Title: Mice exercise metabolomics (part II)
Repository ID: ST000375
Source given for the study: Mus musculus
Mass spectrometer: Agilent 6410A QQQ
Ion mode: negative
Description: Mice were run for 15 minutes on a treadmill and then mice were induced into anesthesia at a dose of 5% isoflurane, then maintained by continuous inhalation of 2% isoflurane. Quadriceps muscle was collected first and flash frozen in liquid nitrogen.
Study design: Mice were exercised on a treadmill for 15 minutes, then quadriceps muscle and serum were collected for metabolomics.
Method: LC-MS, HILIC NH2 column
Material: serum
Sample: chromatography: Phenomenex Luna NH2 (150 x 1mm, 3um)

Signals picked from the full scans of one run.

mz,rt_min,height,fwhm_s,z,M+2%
219.847,14.35,1.5e3,26,-,-
250.981,14.35,1.2e3,8,-,-
270.934,14.35,1.1e3,9,-,-
257.927,14.35,9.1e2,14,-,-
171.837,14.37,8.3e2,14,-,-
477.267,14.38,7.6e2,12,-,-
143.110,14.40,1.5e3,19,-,-
299.822,14.40,1.2e3,13,-,-
293.891,14.40,8.1e2,15,-,-
346.880,14.40,7.6e2,75,-,-
164.839,14.42,1.1e3,17,-,-
345.092,14.42,1.1e3,40,-,-
195.035,14.42,1.0e3,10,-,-
396.865,14.42,1.0e3,10,-,-
463.268,14.42,8.6e2,11,-,-
212.934,14.43,1.2e3,53,-,-
270.938,14.43,1.1e3,15,-,-
635.361,14.45,1.4e3,21,1,-
299.823,14.45,1.4e3,74,-,-
256.242,14.45,1.1e3,24,-,-
208.074,14.45,1.1e3,38,-,-
366.888,14.47,1.7e3,19,-,-
209.071,14.47,8.4e2,25,-,-
192.071,14.47,7.4e2,15,-,-
170.834,14.48,1.6e3,12,-,-
195.039,14.48,1.2e3,28,-,-
326.026,14.48,8.8e2,15,-,-
255.828,14.50,2.0e3,11,-,-
341.033,14.50,1.1e3,16,-,-
157.125,14.52,2.2e3,19,-,-
161.845,14.52,2.1e3,41,-,-
221.845,14.52,1.0e3,15,-,-
515.281,14.52,8.8e2,17,-,-
417.073,14.52,8.8e2,22,-,-
312.908,14.53,2.2e3,19,1,-
177.040,14.53,8.0e2,30,-,-
637.351,14.53,7.4e2,8,-,-
121.033,14.55,8.6e2,52,-,-
132.872,14.57,1.6e3,48,-,-
449.294,14.57,9.8e2,37,-,-
